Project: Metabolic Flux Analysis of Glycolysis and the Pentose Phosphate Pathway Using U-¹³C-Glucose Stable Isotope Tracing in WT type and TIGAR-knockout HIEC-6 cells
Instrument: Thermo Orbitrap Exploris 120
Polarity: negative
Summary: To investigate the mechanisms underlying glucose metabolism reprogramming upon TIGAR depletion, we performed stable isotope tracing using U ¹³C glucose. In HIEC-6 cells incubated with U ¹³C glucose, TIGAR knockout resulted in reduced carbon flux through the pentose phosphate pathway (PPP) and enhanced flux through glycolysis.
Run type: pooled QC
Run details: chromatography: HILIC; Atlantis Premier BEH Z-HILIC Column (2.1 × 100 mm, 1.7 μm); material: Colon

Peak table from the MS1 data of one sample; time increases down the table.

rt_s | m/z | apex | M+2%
45 | 201.025 | 2.1e5 | -
45 | 135.895 | 1.6e5 | -
46 | 357.969 | 2.7e4 | -
46 | 73.029 | 3.4e5 | -
46 | 85.004 | 2.6e5 | -
46 | 112.986 | 1.8e5 | -
47 | 163.840 | 3.4e5 | -
47 | 161.914 | 2.3e5 | -
47 | 158.912 | 2.8e4 | -
47 | 136.892 | 3.0e5 | -
47 | 174.829 | 3.0e4 | -
48 | 136.892 | 3.5e5 | -
48 | 161.914 | 2.3e5 | -
48 | 112.986 | 1.8e5 | -
48 | 196.905 | 4.0e4 | -
49 | 162.842 | 2.8e4 | -
49 | 136.892 | 3.4e5 | -
49 | 235.979 | 5.9e4 | -
49 | 353.070 | 4.8e4 | -
49 | 163.840 | 3.9e5 | -
49 | 192.856 | 2.5e5 | -
50 | 165.837 | 3.2e5 | -
50 | 171.885 | 2.3e5 | -
50 | 118.927 | 1.7e5 | -
50 | 234.981 | 3.6e4 | -
50 | 73.029 | 3.2e5 | -
50 | 112.052 | 1.9e5 | -
51 | 112.986 | 1.9e5 | -
51 | 192.959 | 4.4e4 | -
52 | 161.914 | 2.2e5 | -
52 | 255.143 | 3.0e4 | -
52 | 485.069 | 2.7e4 | -
52 | 101.061 | 2.3e5 | -
53 | 163.840 | 3.7e5 | -
53 | 146.863 | 2.8e5 | -
53 | 196.904 | 3.2e4 | -
53 | 114.934 | 2.8e5 | -
53 | 235.979 | 5.1e4 | -
54 | 264.854 | 3.0e4 | -
54 | 165.837 | 3.5e5 | -
54 | 136.892 | 2.8e5 | -
55 | 146.863 | 2.7e5 | -
55 | 254.907 | 3.5e4 | -
55 | 163.840 | 3.4e5 | -
56 | 73.029 | 3.3e5 | -
56 | 114.934 | 2.6e5 | -
56 | 192.958 | 4.5e4 | -
56 | 85.004 | 2.6e5 | -
56 | 118.927 | 1.6e5 | -
56 | 114.949 | 1.5e5 | -
57 | 119.017 | 1.2e5 | -
57 | 188.816 | 2.8e4 | -
57 | 145.027 | 3.2e4 | -
57 | 185.155 | 3.2e4 | -
57 | 197.994 | 3.1e4 | -
58 | 189.861 | 4.2e4 | -
58 | 309.170 | 4.6e4 | -
58 | 684.102 | 2.9e4 | -
58 | 174.828 | 2.7e4 | -
58 | 73.029 | 3.3e5 | -
58 | 201.025 | 2.1e5 | -
59 | 293.180 | 3.3e4 | -
59 | 171.885 | 2.2e5 | -
59 | 268.925 | 2.7e4 | -
60 | 163.840 | 3.3e5 | -
60 | 150.989 | 8.4e4 | -
60 | 73.029 | 3.1e5 | -
60 | 76.970 | 6.1e4 | -
60 | 114.934 | 2.6e5 | -
61 | 201.025 | 2.0e5 | -
61 | 234.981 | 3.2e4 | -
61 | 276.943 | 3.1e4 | -
62 | 118.927 | 1.5e5 | -
62 | 209.949 | 3.0e4 | -
63 | 144.866 | 3.3e5 | -
63 | 121.944 | 9.7e4 | -
63 | 143.991 | 1.1e5 | -
63 | 183.066 | 5.2e4 | -
63 | 192.959 | 4.6e4 | -
63 | 112.986 | 1.9e5 | -
64 | 118.927 | 1.4e5 | -
64 | 165.837 | 3.2e5 | -
64 | 254.148 | 3.9e4 | -
65 | 190.859 | 3.4e5 | -
65 | 428.978 | 2.9e4 | -
65 | 171.885 | 2.2e5 | -
65 | 197.155 | 1.3e5 | -
65 | 136.892 | 3.1e5 | -
65 | 161.914 | 2.1e5 | -
65 | 210.158 | 6.5e4 | -
65 | 73.029 | 3.2e5 | -
66 | 139.076 | 1.1e5 | -
66 | 205.048 | 2.8e4 | -
66 | 357.969 | 2.9e4 | -
66 | 171.885 | 2.0e5 | -
66 | 120.032 | 1.6e5 | -
66 | 282.992 | 4.1e4 | -
66 | 174.829 | 3.1e4 | -
67 | 141.924 | 1.1e5 | -
67 | 163.840 | 3.0e5 | -
